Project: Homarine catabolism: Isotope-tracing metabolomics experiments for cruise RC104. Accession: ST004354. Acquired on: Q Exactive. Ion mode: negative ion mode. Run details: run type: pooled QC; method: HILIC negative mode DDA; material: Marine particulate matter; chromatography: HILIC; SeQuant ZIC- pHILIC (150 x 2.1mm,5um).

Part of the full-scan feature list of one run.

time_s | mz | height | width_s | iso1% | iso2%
409 | 125.034 | 2.8e4 | 17 | - | -
409 | 135.066 | 2.4e4 | 18 | - | -
409 | 189.077 | 2.3e4 | 17 | - | -
409 | 112.050 | 2.3e4 | 10 | - | -
409 | 204.912 | 2.1e4 | 73 | - | -
409 | 152.045 | 1.8e4 | 10 | - | -
409 | 138.030 | 1.7e4 | 14 | - | -
409 | 109.076 | 1.6e4 | 41 | - | -
409 | 127.050 | 1.6e4 | 10 | - | -
409 | 151.061 | 1.5e4 | 13 | - | -
409 | 190.072 | 1.5e4 | 10 | - | -
409 | 160.051 | 1.5e4 | 21 | - | -
409 | 120.019 | 1.5e4 | 9 | - | -
409 | 173.046 | 1.4e4 | 21 | - | -
409 | 164.082 | 1.3e4 | 14 | - | -
411 | 95.024 | 4.1e4 | 14 | - | -
411 | 98.023 | 3.6e4 | 22 | - | -
411 | 188.938 | 3.6e4 | 44 | - | -
411 | 228.931 | 3.0e4 | 41 | - | -
411 | 146.071 | 2.4e4 | 17 | - | -
411 | 135.055 | 1.8e4 | 12 | - | -
411 | 118.941 | 1.5e4 | 41 | - | -
411 | 236.124 | 1.5e4 | 9 | - | -
412 | 162.959 | 4.6e4 | 41 | - | -
412 | 79.956 | 1.6e4 | 25 | - | -
413 | 222.910 | 1.4e4 | 9 | - | -
413 | 184.006 | 1.3e4 | 22 | - | -
414 | 138.066 | 3.3e4 | 13 | - | -
414 | 206.046 | 2.1e4 | 107 | - | -
414 | 156.056 | 1.3e4 | 22 | - | -
416 | 105.044 | 9.6e4 | 21 | - | -
416 | 120.055 | 9.3e4 | 15 | - | -
416 | 82.028 | 8.4e4 | 10 | - | -
416 | 131.035 | 8.1e4 | 16 | - | -
416 | 134.035 | 8.0e4 | 12 | - | -
416 | 130.040 | 6.6e4 | 13 | - | -
416 | 65.013 | 6.3e4 | 10 | - | -
416 | 157.051 | 6.1e4 | 13 | - | -
416 | 133.051 | 5.9e4 | 5 | - | -
416 | 110.035 | 5.9e4 | 10 | - | -
